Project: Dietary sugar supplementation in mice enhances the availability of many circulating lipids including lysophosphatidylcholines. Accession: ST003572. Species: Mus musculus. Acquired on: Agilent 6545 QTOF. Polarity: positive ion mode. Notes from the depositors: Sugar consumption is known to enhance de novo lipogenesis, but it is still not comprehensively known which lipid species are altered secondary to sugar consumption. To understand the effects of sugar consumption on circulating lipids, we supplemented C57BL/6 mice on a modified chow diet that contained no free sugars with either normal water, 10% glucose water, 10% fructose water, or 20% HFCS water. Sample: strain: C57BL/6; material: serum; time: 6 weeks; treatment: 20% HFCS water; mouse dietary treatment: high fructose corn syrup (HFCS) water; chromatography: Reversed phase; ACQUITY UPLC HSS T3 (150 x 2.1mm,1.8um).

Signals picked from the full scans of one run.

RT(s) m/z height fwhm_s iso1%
97 321.2 3.0e2 3 -
98 309.2 2.0e3 3 -
98 211.1 1.2e3 8 -
98 193.1 9.0e2 5 -
98 251.2 7.8e2 5 -
98 151.1 5.0e2 7 -
98 267.2 4.8e2 14 -
98 292.2 3.2e2 4 -
98 296.2 1.1e3 6 -
98 323.2 4.2e2 4 -
98 266.2 4.0e2 6 -
99 195.2 4.7e2 17 -
99 219.2 4.7e2 9 -
99 1166.7 3.0e2 7 -
99 274.2 4.7e2 7 -
99 1320.7 4.1e2 8 -
99 716.4 3.1e2 3 -
100 192.1 1.7e3 7 -
100 748.8 8.3e2 16 -
100 196.2 3.2e2 3 -
100 282.3 3.3e2 8 -
101 278.2 1.7e3 7 26
101 669.0 5.5e2 18 -
101 197.2 3.0e2 6 -
101 220.1 9.6e2 5 -
101 222.2 5.4e2 10 -
102 226.2 1.6e3 2 -
102 231.1 3.9e2 6 -
102 334.3 1.5e3 6 -
102 207.1 5.0e2 16 -
102 248.2 4.7e2 7 -
102 240.2 4.4e2 4 -
103 968.8 5.8e2 38 -
103 378.3 4.4e2 7 -
103 208.2 4.3e2 6 -
103 326.3 3.0e2 2 -
103 310.2 8.3e2 5 -
103 246.2 4.8e2 5 -
103 381.3 3.8e2 4 -
104 230.2 1.2e3 5 -
